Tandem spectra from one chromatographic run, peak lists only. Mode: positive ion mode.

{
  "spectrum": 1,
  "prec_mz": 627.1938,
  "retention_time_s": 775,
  "mzs": [159.1334, 190.9032, 196.9935, 197.0796, 207.0238, 225.0412, 226.0505, 249.9860, 255.0523, 291.9301, 292.9071, 292.9480, 293.1304, 301.0674, 344.9750, 356.0707, 370.0782, 453.9822, 475.8303, 493.3814, 585.9985, 623.2615, 623.5447, 624.1252, 624.2486, 624.4389, 624.9276, 627.1932],
  "intensities": [4, 4, 4, 4, 4, 8, 8, 5, 4, 5, 3, 3, 4, 4, 4, 3, 4, 5, 4, 3, 3, 4, 3, 10, 4, 3, 3, 100]
}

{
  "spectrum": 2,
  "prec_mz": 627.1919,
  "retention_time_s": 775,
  "mzs": [97.1001, 149.0231, 203.9370, 222.0885, 225.0430, 225.0697, 226.0485, 227.0353, 281.0456, 285.0488, 291.1283, 299.0786, 300.0666, 300.7730, 317.1901, 355.0677, 364.0375, 419.9350, 421.9039, 483.9985, 505.0962, 534.8746, 588.5552, 598.1475, 624.2298, 625.2449, 625.5331, 627.1929],
  "intensities": [5, 6, 4, 6, 7, 5, 6, 5, 6, 4, 4, 5, 13, 5, 6, 6, 5, 5, 5, 5, 5, 4, 6, 6, 7, 6, 5, 100]
}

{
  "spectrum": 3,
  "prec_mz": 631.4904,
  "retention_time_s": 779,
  "mzs": [80.9511, 139.1011, 150.0579, 286.8145, 297.1615, 299.0611, 300.0575, 306.8418, 313.2711, 314.8066, 319.2249, 319.7075, 335.2663, 416.8956, 499.8924, 502.9884, 503.1170, 508.4027, 526.8576, 585.5309, 611.1709, 628.1890, 629.1957, 629.5432, 631.4978],
  "intensities": [9, 9, 9, 9, 9, 9, 10, 10, 13, 13, 12, 6, 13, 12, 10, 9, 13, 6, 7, 17, 9, 7, 6, 5, 100]
}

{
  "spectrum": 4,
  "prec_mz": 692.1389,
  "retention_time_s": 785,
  "mzs": [149.0401, 167.0524, 190.9970, 207.0326, 223.0612, 224.0612, 225.0435, 226.0441, 227.0305, 281.0602, 288.0061, 299.0565, 300.0601, 301.0567, 355.0676, 356.0738, 357.0681, 358.0646, 371.1088, 372.1004, 374.0996, 375.0978, 432.0858, 433.0768, 676.4526, 689.1778, 690.1989, 692.1396],
  "intensities": [5, 6, 5, 5, 12, 12, 10, 17, 10, 6, 9, 10, 7, 10, 8, 13, 10, 7, 5, 8, 7, 5, 6, 6, 5, 8, 5, 100]
}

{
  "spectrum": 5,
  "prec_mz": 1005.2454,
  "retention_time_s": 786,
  "mzs": [150.0417, 170.1228, 196.9722, 204.0049, 225.0461, 226.0471, 269.9870, 295.9010, 299.0583, 302.0563, 310.8649, 355.0641, 356.0695, 358.0660, 359.0222, 371.1105, 372.1048, 373.0846, 376.0588, 446.1132, 447.1120, 513.0876, 571.3142, 776.4487, 999.6792, 1003.2438, 1003.4816, 1005.2456],
  "intensities": [6, 7, 6, 6, 7, 6, 7, 9, 9, 6, 8, 19, 7, 10, 6, 16, 22, 9, 6, 7, 12, 6, 6, 8, 6, 100, 7, 70]
}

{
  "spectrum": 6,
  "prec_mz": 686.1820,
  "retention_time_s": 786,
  "mzs": [149.0406, 209.0083, 223.0643, 224.0595, 225.0410, 226.0509, 227.0349, 265.0166, 281.0528, 283.0304, 285.0059, 287.0040, 297.0807, 298.0820, 299.0623, 300.0623, 301.0605, 355.0710, 356.0724, 357.0639, 359.0254, 371.0604, 371.0995, 372.1001, 373.0799, 429.0817, 683.2189, 686.1883],
  "intensities": [8, 10, 36, 10, 70, 10, 9, 12, 21, 12, 37, 7, 36, 16, 58, 14, 12, 100, 26, 16, 15, 7, 78, 41, 13, 14, 9, 38]
}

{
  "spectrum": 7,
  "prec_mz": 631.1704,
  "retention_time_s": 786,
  "mzs": [208.0259, 223.0615, 224.0613, 225.0408, 226.0424, 227.0377, 265.0213, 269.0006, 270.9748, 285.0061, 297.0773, 299.0602, 300.0588, 301.0602, 355.0701, 356.0610, 357.0647, 358.0639, 359.0715, 360.0249, 361.0200, 363.0305, 371.0993, 373.0978, 374.0938, 431.0736, 432.0846, 631.1718],
  "intensities": [3, 9, 4, 7, 10, 4, 3, 4, 3, 6, 4, 10, 10, 9, 4, 6, 9, 11, 3, 7, 5, 4, 9, 11, 7, 4, 3, 100]
}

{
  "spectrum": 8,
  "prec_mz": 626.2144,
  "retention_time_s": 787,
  "mzs": [207.0343, 209.0070, 223.0637, 224.0636, 225.0439, 226.0445, 266.9987, 268.9799, 281.0511, 283.0311, 285.0086, 286.0128, 297.0828, 298.0818, 299.0589, 300.0592, 301.0607, 355.0666, 356.0671, 357.0608, 359.0287, 371.1011, 372.0933, 415.0292, 429.0855, 445.1183, 446.1220, 447.1231],
  "intensities": [21, 16, 51, 11, 100, 24, 42, 32, 19, 23, 52, 18, 19, 12, 88, 20, 35, 41, 27, 16, 29, 58, 13, 11, 20, 24, 11, 17]
}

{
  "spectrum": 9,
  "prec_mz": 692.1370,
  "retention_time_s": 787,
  "mzs": [167.0569, 168.0357, 169.0662, 173.9990, 180.8790, 190.9148, 218.9697, 223.0622, 225.0368, 226.0577, 229.0323, 283.0461, 286.0031, 287.0161, 299.0614, 300.0649, 301.0600, 338.7017, 356.0563, 358.0621, 373.0742, 373.1962, 429.0841, 567.3931, 631.1766, 689.1982, 689.4604, 692.1400],
  "intensities": [6, 6, 6, 7, 7, 6, 8, 6, 18, 6, 6, 10, 6, 8, 16, 15, 9, 8, 6, 7, 6, 9, 8, 7, 7, 9, 8, 100]
}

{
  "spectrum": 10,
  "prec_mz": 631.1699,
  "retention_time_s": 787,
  "mzs": [209.0271, 223.0624, 224.0655, 225.0432, 226.0421, 227.0402, 285.0101, 286.0110, 287.0125, 299.0606, 299.0875, 300.0581, 301.0605, 303.0530, 355.0705, 357.0626, 358.0656, 361.0291, 371.1003, 372.0977, 373.0993, 374.0986, 375.0935, 445.1208, 447.1085, 448.1211, 587.5370, 631.1697],
  "intensities": [2, 5, 2, 7, 3, 6, 5, 2, 3, 8, 3, 4, 5, 2, 3, 6, 4, 2, 6, 7, 11, 3, 4, 2, 4, 3, 2, 100]
}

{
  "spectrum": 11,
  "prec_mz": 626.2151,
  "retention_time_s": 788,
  "mzs": [91.0570, 149.0475, 190.9988, 209.0122, 209.0285, 223.0619, 224.0604, 225.0431, 227.0169, 266.9991, 268.9966, 281.0497, 285.0089, 286.0068, 297.0784, 298.0789, 299.0593, 300.0600, 355.0669, 355.1035, 356.0668, 359.0321, 371.1002, 372.1063, 373.0953, 430.0924, 445.1174, 446.1194],
  "intensities": [10, 13, 15, 12, 9, 74, 16, 71, 9, 18, 15, 13, 68, 18, 38, 10, 85, 44, 67, 15, 29, 28, 100, 25, 17, 13, 32, 16]
}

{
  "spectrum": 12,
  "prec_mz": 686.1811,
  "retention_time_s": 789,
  "mzs": [119.0816, 149.0428, 191.0000, 207.0316, 209.0111, 223.0630, 224.0650, 225.0419, 226.0370, 267.0003, 281.0484, 283.0369, 285.0102, 297.0796, 298.0842, 299.0607, 300.0598, 301.0557, 302.0565, 355.0691, 356.0700, 357.0648, 371.0959, 372.0952, 373.0848, 374.0719, 429.0927, 686.1880],
  "intensities": [26, 14, 11, 18, 12, 38, 11, 82, 11, 18, 29, 13, 58, 44, 14, 100, 27, 17, 10, 77, 27, 28, 63, 20, 14, 9, 16, 10]
}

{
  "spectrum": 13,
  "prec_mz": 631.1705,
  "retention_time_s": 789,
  "mzs": [167.0572, 208.9116, 215.9966, 221.0871, 223.0827, 225.0381, 226.0433, 226.0663, 228.0413, 277.1581, 283.0343, 285.0157, 287.0044, 296.9755, 298.1028, 357.0577, 361.0255, 371.1052, 372.1093, 373.1048, 374.1083, 429.0906, 430.0544, 446.1195, 447.1279, 546.6506, 629.4785, 631.1702],
  "intensities": [16, 7, 9, 8, 9, 32, 9, 11, 9, 9, 9, 13, 22, 8, 12, 22, 13, 9, 11, 9, 8, 8, 7, 12, 7, 8, 12, 100]
}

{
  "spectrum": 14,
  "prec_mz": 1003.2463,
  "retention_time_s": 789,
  "mzs": [92.0550, 225.0382, 267.0017, 281.0493, 285.0048, 285.0350, 297.0751, 299.0651, 300.0732, 302.0233, 303.0172, 324.9901, 342.0568, 355.0740, 356.0732, 356.1041, 357.0682, 359.0300, 361.0285, 362.0172, 371.0993, 372.1054, 429.0934, 431.0789, 445.1211, 446.1232, 447.1149, 1003.2384],
  "intensities": [5, 16, 19, 10, 20, 6, 10, 19, 10, 7, 6, 6, 8, 15, 13, 5, 15, 25, 7, 6, 24, 7, 8, 7, 12, 10, 8, 100]
}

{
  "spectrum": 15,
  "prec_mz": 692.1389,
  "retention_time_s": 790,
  "mzs": [209.0077, 223.0612, 225.0412, 225.0644, 226.0614, 227.0559, 266.0184, 268.0048, 285.0065, 286.1925, 287.0088, 299.0621, 299.0866, 300.0682, 301.0626, 316.7009, 356.0714, 357.0693, 371.1036, 372.0979, 373.1024, 374.1013, 688.1729, 688.4178, 689.1661, 689.2054, 690.0078, 692.1392],
  "intensities": [5, 12, 8, 3, 3, 5, 3, 4, 6, 3, 3, 9, 5, 8, 9, 3, 6, 8, 5, 11, 10, 8, 4, 3, 3, 4, 3, 100]
}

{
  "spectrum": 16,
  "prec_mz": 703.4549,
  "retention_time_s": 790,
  "mzs": [119.0819, 120.0861, 184.8896, 190.9102, 205.0472, 223.0587, 241.0815, 310.3058, 358.0482, 366.1534, 366.7677, 534.1744, 587.4962, 587.5551, 594.3203, 613.1784, 640.1069, 659.6920, 678.3580, 692.1309, 693.1319, 698.0966, 701.1773, 701.3843, 703.4564],
  "intensities": [4, 3, 4, 3, 4, 3, 2, 2, 3, 3, 2, 3, 3, 2, 2, 3, 3, 3, 3, 2, 3, 3, 3, 3, 100]
}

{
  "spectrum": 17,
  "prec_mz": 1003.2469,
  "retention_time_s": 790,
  "mzs": [223.0638, 225.0431, 227.0427, 228.0158, 266.9992, 268.9687, 284.8290, 285.0117, 286.0107, 299.0615, 300.0611, 304.0134, 341.0143, 355.0768, 356.0750, 357.0719, 359.0045, 359.0316, 371.0995, 372.0961, 373.1034, 429.0894, 445.1292, 446.1243, 447.1267, 693.1351, 1001.2922, 1003.2419],
  "intensities": [18, 8, 6, 6, 13, 6, 7, 37, 8, 19, 7, 7, 8, 16, 12, 17, 7, 12, 30, 9, 6, 10, 7, 23, 11, 7, 7, 100]
}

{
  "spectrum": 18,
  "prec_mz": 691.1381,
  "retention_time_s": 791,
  "mzs": [175.1197, 209.0065, 223.0639, 224.0654, 225.0453, 227.0574, 228.0313, 265.0183, 266.9948, 268.9743, 283.0443, 283.9958, 285.0141, 297.0874, 299.0603, 299.0844, 301.0604, 355.0677, 356.0677, 357.0682, 371.0949, 372.1022, 373.0770, 373.1045, 429.1569, 431.0926, 663.8005, 691.1377],
  "intensities": [3, 4, 14, 4, 10, 4, 6, 5, 4, 4, 9, 4, 9, 4, 13, 10, 6, 9, 11, 12, 6, 8, 4, 8, 3, 6, 4, 100]
}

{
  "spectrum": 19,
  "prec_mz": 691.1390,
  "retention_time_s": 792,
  "mzs": [125.0748, 149.0460, 223.0638, 225.0444, 225.0630, 226.0404, 227.0401, 251.0031, 258.8863, 298.0841, 299.0608, 301.0686, 325.1744, 351.1599, 355.0663, 357.0762, 365.9488, 372.0992, 373.0891, 375.0755, 454.3286, 458.7334, 509.3824, 562.9612, 578.3672, 641.5620, 648.9334, 691.1364],
  "intensities": [12, 14, 37, 14, 20, 17, 12, 15, 12, 12, 19, 26, 16, 13, 22, 25, 12, 14, 14, 12, 17, 13, 16, 12, 16, 15, 14, 100]
}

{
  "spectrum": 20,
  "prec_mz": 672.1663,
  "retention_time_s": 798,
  "mzs": [112.0658, 117.0854, 162.0175, 168.0363, 176.9911, 190.8977, 225.0761, 226.0412, 235.1763, 285.0068, 295.1173, 299.0570, 302.0522, 337.9025, 357.0589, 360.0139, 361.0542, 414.1029, 429.0826, 447.0026, 464.8929, 473.1418, 531.4796, 582.0970, 636.1471, 666.6590, 669.2032, 672.1639],
  "intensities": [7, 7, 8, 7, 7, 8, 7, 14, 12, 16, 7, 16, 5, 6, 6, 7, 14, 8, 7, 7, 13, 6, 9, 6, 20, 8, 26, 100]
}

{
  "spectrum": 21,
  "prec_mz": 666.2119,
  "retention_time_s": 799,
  "mzs": [91.0585, 125.0635, 207.0417, 208.0320, 223.0661, 225.0419, 226.0416, 226.9323, 249.0020, 261.0813, 281.0490, 282.0567, 285.0176, 297.1022, 299.0612, 300.0522, 301.0539, 355.0752, 371.1025, 393.2902, 400.9802, 418.9901, 495.2319, 633.1496, 649.1869, 650.1893, 651.1946, 666.2126],
  "intensities": [10, 10, 15, 9, 26, 67, 22, 12, 15, 16, 31, 10, 29, 10, 77, 17, 12, 29, 11, 11, 10, 13, 10, 18, 95, 16, 30, 100]
}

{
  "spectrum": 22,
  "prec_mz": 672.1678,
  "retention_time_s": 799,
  "mzs": [152.0143, 190.0324, 202.9853, 225.0555, 227.0154, 227.0387, 248.9869, 250.9676, 252.0245, 268.9925, 273.6976, 282.0432, 284.2557, 299.0600, 299.0912, 300.0591, 300.0899, 337.8838, 355.0640, 374.1041, 375.1087, 420.9849, 437.2133, 636.1664, 657.3477, 670.1719, 670.2212, 672.1695],
  "intensities": [14, 12, 10, 11, 16, 19, 10, 10, 15, 10, 12, 11, 14, 32, 10, 18, 12, 12, 10, 11, 10, 12, 15, 18, 14, 12, 13, 100]
}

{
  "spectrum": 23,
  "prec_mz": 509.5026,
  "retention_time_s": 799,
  "mzs": [80.9444, 87.9767, 99.0397, 149.1283, 168.0341, 191.0938, 225.2357, 226.2150, 227.2161, 253.2661, 254.2469, 255.2487, 271.2587, 272.2698, 281.2996, 282.2780, 283.2460, 283.2831, 284.2880, 293.8867, 299.3082, 300.3054, 310.3145, 327.3417, 451.2372, 455.2107, 491.4814, 507.3377],
  "intensities": [8, 12, 8, 9, 8, 8, 10, 9, 10, 25, 78, 22, 9, 7, 12, 100, 9, 23, 10, 11, 30, 8, 7, 21, 6, 6, 7, 10]
}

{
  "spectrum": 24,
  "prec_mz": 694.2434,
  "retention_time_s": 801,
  "mzs": [87.0438, 151.0475, 163.1030, 190.9044, 209.0003, 225.0419, 226.0361, 240.0972, 266.9949, 281.0529, 281.2051, 285.0121, 289.0063, 297.0771, 300.0581, 355.0754, 356.0689, 358.9989, 359.8112, 371.0949, 371.8298, 376.0853, 578.1413, 628.7471, 629.4246, 691.1389, 692.1347, 694.2474],
  "intensities": [14, 13, 14, 50, 21, 33, 32, 12, 12, 17, 13, 28, 14, 12, 16, 100, 27, 12, 17, 15, 12, 13, 12, 14, 19, 30, 17, 70]
}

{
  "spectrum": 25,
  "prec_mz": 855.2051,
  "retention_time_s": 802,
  "mzs": [223.0613, 266.9969, 285.0128, 286.0124, 297.0835, 297.1287, 298.0786, 299.0549, 300.0592, 355.0660, 356.0690, 357.0663, 359.0301, 361.0282, 371.0985, 372.1044, 373.0924, 374.0883, 374.1001, 429.0938, 430.0929, 446.1170, 447.1260, 448.1401, 521.1521, 629.4974, 851.2404, 855.2074],
  "intensities": [9, 3, 5, 4, 7, 3, 4, 11, 6, 14, 7, 9, 5, 5, 23, 24, 10, 3, 5, 7, 4, 9, 4, 4, 3, 3, 3, 100]
}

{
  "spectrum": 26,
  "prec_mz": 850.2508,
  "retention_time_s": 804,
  "mzs": [149.0417, 167.0524, 207.0297, 209.0192, 223.0619, 224.0676, 225.0419, 226.0447, 267.0008, 281.0529, 285.0123, 297.0834, 299.0627, 300.0596, 301.0594, 355.0683, 356.0724, 357.0665, 359.0304, 371.1030, 372.1010, 373.0878, 373.1141, 429.0865, 430.0872, 445.1197, 446.1194, 447.1263],
  "intensities": [11, 11, 20, 12, 23, 11, 46, 19, 11, 13, 34, 26, 68, 11, 19, 100, 28, 35, 33, 79, 20, 11, 11, 19, 13, 36, 13, 11]
}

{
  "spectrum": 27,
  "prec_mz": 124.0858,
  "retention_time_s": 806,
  "mzs": [83.0588, 124.0856],
  "intensities": [2, 100]
}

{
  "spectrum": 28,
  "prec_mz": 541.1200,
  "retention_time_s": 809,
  "mzs": [124.0855, 147.0622, 168.0503, 212.9881, 216.0019, 227.0302, 240.0966, 249.0950, 284.8141, 295.1542, 299.0669, 300.0592, 301.0617, 302.0627, 396.9917, 418.0409, 423.2083, 505.1060, 506.0978, 506.3820, 521.0738, 522.1109, 536.1613, 537.1605, 538.1567, 538.2811, 538.9913, 541.1191],
  "intensities": [3, 3, 4, 3, 3, 3, 3, 3, 4, 4, 7, 4, 9, 5, 3, 3, 3, 13, 4, 4, 3, 3, 3, 6, 3, 3, 5, 100]
}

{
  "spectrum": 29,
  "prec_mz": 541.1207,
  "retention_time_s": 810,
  "mzs": [151.0487, 167.0639, 209.0452, 210.0144, 223.0923, 225.0347, 239.0970, 268.9952, 281.0531, 282.0516, 299.0590, 300.0624, 301.0616, 301.0986, 302.0599, 302.0799, 303.0591, 346.9716, 417.0358, 503.1021, 504.1140, 505.1068, 506.1308, 521.1346, 523.1394, 538.1573, 539.1730, 541.1223],
  "intensities": [2, 1, 1, 1, 2, 4, 2, 1, 3, 2, 6, 4, 11, 1, 1, 1, 3, 1, 6, 2, 1, 8, 2, 3, 2, 6, 2, 100]
}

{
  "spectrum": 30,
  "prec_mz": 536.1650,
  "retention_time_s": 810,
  "mzs": [149.0450, 167.0537, 221.0769, 225.0429, 239.0944, 265.0203, 266.9945, 281.0538, 283.0293, 283.0548, 299.0604, 300.0606, 301.0604, 326.9645, 344.9745, 345.9601, 346.9736, 359.0299, 360.0167, 415.0386, 416.0342, 503.1081, 504.1043, 505.1049, 519.1372, 520.1412, 521.1365, 536.1636],
  "intensities": [30, 32, 8, 18, 10, 8, 7, 12, 11, 6, 100, 22, 15, 8, 18, 6, 9, 10, 6, 13, 10, 27, 10, 11, 6, 8, 6, 9]
}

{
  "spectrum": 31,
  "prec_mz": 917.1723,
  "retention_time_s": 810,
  "mzs": [101.0719, 168.0376, 185.9488, 191.9884, 208.0180, 229.9409, 246.9268, 247.9283, 249.9243, 277.9317, 286.0087, 299.9238, 319.9292, 321.9271, 339.9413, 384.9538, 526.7887, 545.3477, 545.9615, 581.1013, 671.0212, 675.9801, 677.9858, 789.9652, 915.1021, 915.1678, 915.2168, 917.1696],
  "intensities": [22, 13, 32, 16, 20, 19, 13, 34, 15, 13, 14, 21, 16, 17, 24, 16, 13, 15, 15, 16, 13, 16, 29, 13, 17, 100, 35, 45]
}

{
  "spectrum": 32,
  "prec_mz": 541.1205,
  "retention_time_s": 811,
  "mzs": [151.0420, 282.0484, 283.0328, 285.0316, 299.0607, 300.0614, 301.0581, 302.0616, 361.0239, 417.0343, 505.1082, 506.1071, 521.1381, 522.1431, 523.1210, 536.1603, 537.1629, 538.1611, 539.1614, 541.1212],
  "intensities": [1, 1, 1, 1, 2, 2, 3, 1, 1, 1, 3, 1, 1, 1, 1, 1, 1, 2, 1, 100]
}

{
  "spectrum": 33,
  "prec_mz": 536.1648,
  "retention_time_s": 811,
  "mzs": [147.0635, 149.0432, 167.0544, 223.0616, 225.0459, 239.0911, 265.0162, 267.0078, 281.0515, 283.0299, 285.0155, 299.0608, 300.0643, 301.0560, 326.9674, 344.9772, 345.9762, 359.0296, 415.0435, 416.0371, 503.1072, 504.1143, 505.1106, 506.1013, 519.1385, 520.1422, 521.1546, 536.1682],
  "intensities": [8, 27, 28, 8, 13, 9, 5, 6, 28, 19, 5, 100, 23, 17, 5, 17, 6, 16, 15, 9, 34, 19, 10, 9, 21, 6, 6, 9]
}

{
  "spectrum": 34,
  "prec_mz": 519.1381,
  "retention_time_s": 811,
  "mzs": [147.0627, 149.0443, 150.0439, 151.0388, 166.0766, 167.0516, 168.0585, 169.0590, 223.0549, 225.0449, 239.0970, 267.9946, 281.0482, 282.0534, 283.0317, 299.0628, 300.0615, 301.0589, 302.0662, 326.9673, 344.9766, 345.9798, 346.9665, 359.0293, 415.0368, 416.0428, 503.1062, 505.1077],
  "intensities": [7, 13, 4, 7, 5, 16, 4, 4, 5, 9, 14, 4, 17, 4, 14, 100, 28, 17, 6, 6, 29, 9, 5, 13, 25, 7, 9, 5]
}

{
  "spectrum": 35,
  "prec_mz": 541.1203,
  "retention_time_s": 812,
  "mzs": [91.0578, 167.0527, 168.0593, 281.0493, 283.0454, 284.0410, 299.0610, 300.0611, 301.0558, 302.0569, 346.9763, 417.0430, 418.0332, 503.1042, 505.1063, 506.1034, 521.1351, 522.1335, 536.1607, 537.1566, 538.1650, 539.1635, 541.1199],
  "intensities": [1, 1, 1, 1, 1, 1, 3, 2, 3, 1, 1, 1, 1, 1, 2, 1, 1, 1, 1, 1, 2, 2, 100]
}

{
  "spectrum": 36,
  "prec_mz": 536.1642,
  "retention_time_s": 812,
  "mzs": [147.0639, 149.0444, 167.0542, 168.0555, 225.0409, 239.0921, 265.0235, 267.0002, 281.0511, 283.0415, 297.0859, 299.0609, 300.0609, 301.0568, 326.9654, 344.9767, 345.9821, 359.0282, 415.0411, 416.0346, 417.0313, 503.1102, 504.1090, 505.1020, 519.1447, 520.1409, 521.1351, 536.1586],
  "intensities": [11, 15, 22, 9, 14, 10, 6, 7, 14, 8, 6, 100, 27, 16, 9, 25, 8, 9, 14, 5, 5, 21, 20, 9, 10, 7, 11, 13]
}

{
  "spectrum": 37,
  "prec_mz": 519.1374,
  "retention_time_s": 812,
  "mzs": [149.0424, 167.0557, 168.0517, 190.9069, 209.0078, 223.0646, 225.0448, 239.0939, 253.9779, 265.0128, 267.0040, 267.9974, 281.0507, 283.0308, 299.0597, 300.0566, 301.0661, 302.0542, 326.9664, 344.9735, 345.9787, 359.0267, 415.0374, 416.0372, 503.1084, 504.0990, 505.1083, 516.3492],
  "intensities": [19, 22, 5, 4, 5, 10, 16, 18, 5, 7, 13, 12, 23, 13, 100, 22, 12, 5, 9, 21, 6, 14, 24, 6, 7, 5, 6, 5]
}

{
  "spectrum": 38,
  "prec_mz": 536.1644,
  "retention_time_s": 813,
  "mzs": [149.0432, 167.0548, 225.0404, 239.0937, 240.0999, 248.9861, 265.0201, 266.9976, 281.0490, 283.0257, 299.0602, 300.0604, 301.0614, 328.9600, 344.9761, 345.9745, 359.0295, 360.0364, 415.0360, 416.0392, 503.1046, 504.1098, 505.1002, 506.1037, 519.1401, 520.1380, 521.1347, 536.1689],
  "intensities": [16, 20, 18, 7, 4, 5, 7, 7, 19, 6, 100, 28, 23, 5, 20, 4, 9, 5, 22, 10, 38, 21, 8, 10, 12, 9, 8, 19]
}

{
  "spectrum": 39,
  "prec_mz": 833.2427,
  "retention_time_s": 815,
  "mzs": [149.0442, 150.0434, 165.1122, 167.0570, 207.0366, 225.0451, 227.0233, 239.0935, 241.0911, 281.0461, 282.0509, 285.0086, 299.0611, 300.0670, 302.0567, 324.9829, 341.0190, 346.9780, 355.0691, 356.0728, 357.0610, 359.0273, 361.0302, 400.9713, 418.9973, 419.9948, 490.1983, 831.5302],
  "intensities": [24, 17, 12, 29, 12, 36, 16, 53, 13, 27, 12, 20, 65, 34, 17, 16, 26, 17, 100, 19, 34, 30, 15, 18, 25, 20, 12, 14]
}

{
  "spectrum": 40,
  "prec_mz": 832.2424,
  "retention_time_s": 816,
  "mzs": [145.0873, 147.0648, 149.0431, 167.0525, 225.0373, 226.0414, 239.0937, 240.0928, 281.0547, 286.0095, 295.0991, 299.0613, 300.0618, 301.0535, 341.0213, 344.9767, 355.0695, 356.0458, 356.0724, 357.0555, 359.0205, 360.0350, 361.0189, 415.0424, 420.9885, 429.0839, 503.1166, 832.2321],
  "intensities": [8, 23, 20, 13, 22, 15, 22, 11, 22, 9, 13, 58, 19, 11, 14, 9, 100, 11, 15, 12, 12, 9, 12, 16, 10, 13, 18, 22]
}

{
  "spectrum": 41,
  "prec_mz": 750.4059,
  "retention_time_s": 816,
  "mzs": [80.9471, 175.1099, 212.1509, 269.0943, 317.0490, 323.3004, 331.1466, 333.1111, 414.1936, 431.1112, 433.1227, 471.1538, 473.1623, 487.1490, 487.1818, 578.7072, 679.3208, 693.3491, 694.3539, 695.3467, 695.4219, 696.3514, 708.3174, 709.3781, 710.3846, 711.3823, 712.3187, 712.3820],
  "intensities": [4, 5, 4, 4, 6, 4, 14, 4, 4, 6, 4, 7, 5, 4, 4, 4, 4, 9, 7, 5, 4, 8, 4, 100, 46, 55, 5, 22]
}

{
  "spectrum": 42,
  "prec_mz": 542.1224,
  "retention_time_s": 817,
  "mzs": [97.0715, 123.0333, 170.0316, 184.8702, 213.1542, 281.3004, 283.2776, 312.2901, 347.0319, 348.9724, 375.0096, 375.8531, 375.8916, 379.1580, 387.1292, 422.9987, 522.1050, 540.5570, 542.1217],
  "intensities": [13, 19, 13, 8, 7, 13, 8, 15, 8, 7, 8, 11, 16, 12, 14, 8, 8, 10, 100]
}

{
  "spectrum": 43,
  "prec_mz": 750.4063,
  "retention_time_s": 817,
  "mzs": [147.1149, 175.1157, 219.0943, 269.0963, 271.0684, 317.0405, 331.1437, 332.1496, 387.2036, 431.1205, 443.2545, 447.1520, 472.1721, 487.1827, 489.1724, 637.3044, 677.3270, 693.3413, 693.3985, 694.3524, 695.3463, 696.3518, 709.2423, 709.3777, 709.4663, 710.3862, 711.3846, 712.3816],
  "intensities": [4, 4, 8, 4, 3, 4, 10, 3, 4, 6, 3, 4, 4, 7, 5, 4, 3, 19, 6, 9, 8, 4, 4, 100, 4, 47, 50, 26]
}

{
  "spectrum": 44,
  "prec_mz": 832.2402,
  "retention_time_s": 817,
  "mzs": [167.0555, 207.0281, 221.0861, 227.0350, 228.0215, 239.0932, 240.0928, 265.0233, 267.0013, 281.0497, 283.0265, 295.1012, 299.0626, 300.0623, 313.1292, 344.9744, 349.1037, 355.0692, 356.0701, 357.0679, 359.0253, 361.0243, 401.0013, 404.9062, 430.0854, 577.1251, 759.0806, 832.2468],
  "intensities": [13, 22, 18, 13, 10, 27, 23, 11, 18, 13, 22, 13, 58, 12, 10, 13, 12, 100, 31, 18, 12, 12, 10, 13, 16, 18, 12, 36]
}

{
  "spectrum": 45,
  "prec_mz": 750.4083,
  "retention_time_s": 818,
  "mzs": [219.0935, 237.1040, 271.0831, 317.0386, 331.1436, 333.0684, 335.0674, 387.2089, 431.1277, 441.2923, 471.1508, 472.1594, 473.1573, 487.1901, 521.2196, 637.2886, 653.3202, 677.3251, 684.1889, 693.3495, 694.3533, 695.3423, 709.3820, 710.3835, 711.3813, 712.3848, 713.3834, 714.3920],
  "intensities": [4, 2, 1, 3, 4, 2, 2, 1, 1, 1, 4, 2, 2, 1, 2, 1, 3, 1, 3, 9, 8, 3, 100, 48, 49, 13, 1, 1]
}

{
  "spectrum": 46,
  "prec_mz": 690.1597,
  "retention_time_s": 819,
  "mzs": [149.0462, 167.0571, 222.0806, 225.0408, 226.0396, 227.0318, 239.0967, 240.0976, 241.0851, 285.0086, 287.0056, 301.0582, 356.0712, 357.0684, 358.0656, 359.0273, 360.0302, 361.0243, 362.0315, 363.0251, 402.9806, 430.0846, 431.0924, 432.0924, 433.0848, 434.0838, 687.1993, 688.2024],
  "intensities": [27, 23, 20, 42, 28, 39, 32, 20, 29, 36, 28, 34, 28, 35, 26, 28, 42, 51, 38, 25, 23, 35, 72, 47, 26, 20, 100, 37]
}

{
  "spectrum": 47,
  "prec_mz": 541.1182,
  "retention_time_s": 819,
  "mzs": [87.0396, 149.0446, 168.0411, 178.8960, 180.9784, 190.8999, 200.9769, 211.0414, 261.1442, 268.9865, 279.0114, 283.0410, 283.2850, 284.2810, 300.0565, 301.0512, 371.1711, 383.8002, 474.9542, 495.3972, 506.0892, 517.3843, 521.1280, 522.1488, 538.5601, 539.5370],
  "intensities": [80, 59, 68, 46, 54, 51, 49, 59, 51, 27, 34, 100, 51, 49, 41, 71, 63, 46, 46, 39, 37, 51, 34, 41, 61, 46]
}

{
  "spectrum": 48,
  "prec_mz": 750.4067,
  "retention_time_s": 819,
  "mzs": [191.1449, 219.0932, 271.0740, 299.0239, 315.0576, 317.0334, 331.1449, 333.0798, 387.2050, 471.1458, 472.1582, 487.1807, 521.2208, 653.3195, 655.3215, 677.3210, 684.2033, 693.3488, 694.3525, 695.3434, 696.3477, 709.3798, 710.3835, 711.3799, 712.3810, 713.3857],
  "intensities": [1, 3, 1, 1, 1, 2, 3, 1, 2, 3, 1, 3, 1, 1, 1, 1, 1, 12, 3, 5, 2, 100, 40, 45, 16, 3]
}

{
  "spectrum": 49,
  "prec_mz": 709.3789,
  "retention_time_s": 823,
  "mzs": [113.0584, 124.0859, 125.0592, 147.1148, 148.9083, 170.0271, 173.0937, 190.9010, 235.0526, 235.0825, 250.0676, 271.0681, 315.1220, 331.1409, 371.1638, 378.0721, 403.1772, 523.2090, 607.3975, 653.2967, 661.4770, 679.3084, 693.3441, 694.3482, 695.3577, 705.9874, 706.2559, 709.3749],
  "intensities": [10, 7, 8, 11, 10, 7, 9, 13, 12, 10, 8, 7, 14, 8, 13, 7, 9, 9, 9, 11, 8, 7, 29, 17, 11, 10, 9, 100]
}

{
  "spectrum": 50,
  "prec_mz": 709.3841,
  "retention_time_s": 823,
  "mzs": [168.0512, 173.9862, 191.1464, 225.0419, 255.0333, 264.9195, 271.0816, 273.0645, 299.0328, 303.1766, 317.0335, 333.0629, 353.1135, 356.0770, 357.0729, 387.2125, 388.2102, 395.2046, 448.0818, 471.1631, 487.1459, 505.1861, 575.2703, 631.4168, 679.3333, 695.3423, 707.1270, 709.3821],
  "intensities": [10, 8, 19, 8, 8, 12, 12, 11, 11, 13, 9, 9, 9, 15, 9, 12, 11, 13, 11, 21, 9, 11, 8, 8, 12, 13, 11, 100]
}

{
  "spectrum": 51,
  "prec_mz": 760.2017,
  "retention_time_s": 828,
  "mzs": [149.0467, 208.0321, 223.0614, 224.0599, 225.0415, 265.0146, 267.0034, 281.0482, 283.0366, 285.0080, 297.0815, 299.0609, 299.0968, 300.0588, 301.0656, 302.0542, 355.0701, 356.0706, 357.0784, 359.0274, 371.0998, 372.1028, 429.0921, 430.0895, 445.1192, 637.4926, 758.4874, 760.2050],
  "intensities": [22, 19, 47, 16, 73, 19, 24, 62, 22, 22, 17, 100, 16, 37, 14, 21, 57, 31, 21, 46, 78, 49, 37, 17, 19, 14, 17, 49]
}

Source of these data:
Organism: Citrus sinensis
Mass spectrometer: maXis 4G
Extract: ethanol
Material: leaf
Strain: Valencia orange
Dataset: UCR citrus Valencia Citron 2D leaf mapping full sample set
